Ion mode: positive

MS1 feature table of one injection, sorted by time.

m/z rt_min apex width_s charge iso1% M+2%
579.185 14.69 2.9e1 3 - - -
536.525 14.69 2.8e1 5 - - -
483.472 14.69 1.7e1 4 - - -
223.992 14.70 5.6e1 11 - - -
574.525 14.70 2.1e1 5 - - -
512.524 14.70 2.1e1 5 - - -
560.520 14.70 2.0e1 5 - - -
113.967 14.70 1.9e1 4 - - -
531.384 14.71 2.8e1 5 - - -
165.991 14.71 1.9e1 8 - - -
579.567 14.71 1.7e1 4 - - -
578.195 14.71 6.0e1 7 - - -
727.480 14.71 3.7e1 10 - - -
482.476 14.71 3.4e1 10 - - -
1021.454 14.71 3.2e1 6 - - -
599.407 14.71 2.7e1 3 - - -
580.590 14.71 2.7e1 5 - - -
453.792 14.71 1.7e1 7 - - -
530.399 14.72 5.1e1 4 - - -
504.449 14.72 2.5e1 7 - - -
498.504 14.72 2.2e1 7 - - -
546.493 14.72 1.9e1 3 - - -
504.459 14.73 2.7e1 5 - - -
641.115 14.73 2.3e1 2 - - -
602.564 14.73 1.7e1 3 - - -
506.475 14.74 4.1e1 16 - - -
542.191 14.74 3.7e1 3 - - -
112.518 14.74 3.4e1 15 - - -
592.577 14.74 3.1e1 3 - - -
566.567 14.75 3.7e1 6 - - -
454.448 14.75 2.1e1 5 - - -
624.633 14.75 1.9e1 5 - - -
989.538 14.76 3.8e1 8 - - -
520.488 14.76 3.8e1 2 - - -
165.995 14.76 2.4e1 3 - - -
622.627 14.76 2.4e1 7 - - -
158.964 14.76 1.7e1 5 - - -
302.982 14.76 4.2e1 11 - - -
727.491 14.76 2.9e1 7 - - -
271.099 14.77 4.6e1 5 - - -
290.616 14.77 3.0e1 6 - - -
590.562 14.77 2.7e1 3 - - -
548.512 14.78 3.8e1 4 - - -
578.566 14.78 3.6e1 9 - - -
485.285 14.78 3.3e1 5 - - -
673.438 14.78 3.3e1 5 - - -
115.967 14.78 3.1e1 16 - - -
464.424 14.78 2.0e1 4 - - -
743.446 14.79 4.6e1 7 - - -
608.619 14.79 2.9e1 6 - - -
533.495 14.79 1.9e1 6 - - -
454.230 14.80 4.5e1 7 - - -
314.277 14.80 3.6e1 4 - - -
540.544 14.80 3.3e1 7 - - -
546.508 14.80 2.5e1 4 - - -
144.982 14.80 2.2e1 4 - - -
689.479 14.81 3.1e1 5 - - -
544.505 14.81 1.8e1 7 - - -
674.429 14.81 1.7e1 7 - - -
467.277 14.82 4.5e1 12 - - -
142.994 14.82 3.2e1 5 - - -
570.504 14.82 2.1e1 4 - - -
851.529 14.82 1.9e1 3 - - -
553.548 14.82 1.7e1 9 - - -
186.979 14.82 4.3e1 10 - - -
140.996 14.83 6.1e1 25 - - -
509.435 14.83 6.1e1 4 - - -
455.744 14.83 2.0e1 4 - - -
537.516 14.83 1.8e1 5 - - -
528.433 14.83 1.7e1 6 - - -
480.460 14.85 3.8e1 5 - - -
524.511 14.85 3.3e1 5 - - -
518.478 14.85 3.3e1 8 - - -
520.488 14.86 3.9e1 7 - - -
543.198 14.86 3.0e1 4 - - -
591.587 14.86 1.8e1 7 - - -
552.551 14.87 3.8e1 10 - - -
352.178 14.87 3.2e1 5 - - -
137.964 14.87 2.2e1 5 - - -
618.606 14.87 2.8e1 6 - - -
313.904 14.87 2.0e1 5 - - -
561.522 14.87 1.7e1 9 - - -
576.555 14.88 3.5e1 9 - - -
620.616 14.88 2.9e1 3 - - -
485.294 14.88 2.3e1 6 - - -
582.597 14.89 2.6e1 5 - - -
600.419 14.90 7.5e1 7 1 44 -
496.490 14.90 4.8e1 12 - - -
580.576 14.90 3.5e1 7 - - -
594.605 14.90 3.2e1 3 - - -
498.504 14.90 3.0e1 3 - - -
538.200 14.90 2.1e1 8 - - -
609.177 14.90 2.0e1 10 - - -
223.990 14.91 6.7e1 11 - - -
271.100 14.91 2.6e1 4 - - -
468.464 14.92 3.3e1 3 - - -
574.525 14.92 2.6e1 7 - - -
457.333 14.92 1.8e1 5 - - -
543.202 14.93 3.0e1 6 - - -
183.962 14.93 2.4e1 9 - - -
633.417 14.93 2.0e1 4 - - -
628.587 14.93 2.0e1 6 - - -
562.542 14.93 4.7e1 7 - - -
564.554 14.93 4.6e1 8 - - -
286.907 14.93 2.8e1 4 - - -
478.447 14.93 2.4e1 5 - - -
899.536 14.93 2.1e1 6 - - -
427.248 14.94 2.6e1 4 - - -
523.496 14.94 2.0e1 3 - - -
508.485 14.95 5.5e1 5 - - -
534.506 14.95 4.7e1 21 - - -
270.094 14.95 4.5e1 8 - - -
241.887 14.95 3.9e1 4 - - -
142.993 14.95 3.1e1 4 - - -
522.507 14.96 5.1e1 4 - - -
636.644 14.96 3.2e1 5 - - -
616.414 14.96 2.5e1 7 - - -
574.540 14.97 3.3e1 14 1 52 -
302.977 14.97 2.8e1 9 - - -
660.647 14.97 2.3e1 3 - - -
567.564 14.97 2.3e1 5 - - -
664.676 14.97 2.0e1 11 - - -
612.539 14.97 1.9e1 6 - - -
245.883 14.98 3.5e1 11 - - -
271.094 14.98 2.8e1 4 - - -
632.611 14.98 2.3e1 4 - - -
521.501 14.98 2.0e1 15 - - -
553.551 14.98 1.9e1 4 - - -
578.568 14.98 3.9e1 4 - - -
527.235 14.98 3.4e1 6 - - -
470.472 14.98 2.4e1 21 - - -
429.261 14.99 5.3e1 7 - - -
263.239 14.99 4.4e1 2 - - -
506.473 14.99 4.2e1 4 1 54 -
101.509 14.99 3.7e1 9 - - -
540.215 14.99 2.6e1 5 - - -
544.494 14.99 2.4e1 5 - - -
541.208 15.00 6.9e1 11 - - -
429.267 15.00 5.9e1 7 - - -
494.468 15.00 4.9e1 14 - - -
548.520 15.00 4.5e1 14 - - -
376.319 15.00 4.2e1 2 - - -
624.639 15.00 2.5e1 9 - - -
485.284 15.00 2.4e1 8 - - -
569.590 15.00 1.7e1 6 - - -
339.168 15.01 8.2e1 7 - - -
829.505 15.01 6.4e1 9 - - -
186.984 15.01 5.0e1 6 - - -
592.584 15.01 3.9e1 3 - - -
644.623 15.01 2.9e1 3 - - -
114.014 15.01 2.4e1 4 - - -
534.498 15.02 5.5e1 7 - - -
480.458 15.02 4.1e1 3 - - -
467.267 15.02 2.8e1 4 - - -
286.912 15.02 2.0e1 7 - - -
529.260 15.03 3.7e1 8 - - -
284.921 15.03 3.6e1 6 - - -
563.523 15.03 2.0e1 5 - - -
354.341 15.03 1.8e1 4 - - -
550.532 15.04 5.3e1 15 - - -
552.546 15.04 4.8e1 10 - - -
568.585 15.04 3.8e1 6 - - -
338.179 15.04 3.5e1 3 - - -
606.589 15.04 3.3e1 4 - - -
572.521 15.04 2.7e1 12 - - -
283.278 15.04 1.8e1 4 - - -
125.971 15.04 1.7e1 4 - - -
510.499 15.04 5.7e1 8 - - -
580.577 15.04 4.1e1 7 - - -
453.784 15.04 3.1e1 13 - - -
521.492 15.04 2.9e1 9 - - -
509.487 15.04 2.8e1 8 - - -
549.517 15.04 2.7e1 7 - - -
183.967 15.04 2.0e1 4 - - -
243.891 15.05 7.7e1 6 - - -
186.981 15.05 6.5e1 14 - - -
539.202 15.05 5.6e1 6 - - -
564.560 15.05 5.2e1 7 - - -
526.538 15.05 4.0e1 5 - - -
527.241 15.05 3.1e1 2 - - -
543.205 15.05 2.9e1 4 - - -
154.968 15.05 2.8e1 5 - - -
642.579 15.05 2.1e1 5 - - -
619.603 15.05 1.7e1 9 - - -
578.564 15.06 5.3e1 8 - - -
594.596 15.06 4.4e1 4 - - -
482.476 15.06 4.4e1 4 1 37 -
608.603 15.06 3.5e1 4 - - -
646.633 15.06 3.3e1 9 - - -
499.335 15.06 2.3e1 4 - - -
668.630 15.06 2.1e1 4 - - -
607.599 15.06 2.0e1 3 - - -
492.463 15.07 3.4e1 7 - - -
586.530 15.07 3.0e1 3 - - -
808.386 15.07 2.4e1 4 - - -
714.502 15.07 2.0e1 4 - - -
243.887 15.08 8.1e1 10 - - -
713.485 15.08 5.5e1 5 - - -
580.591 15.08 3.9e1 4 - - -
622.630 15.08 3.2e1 8 - - -
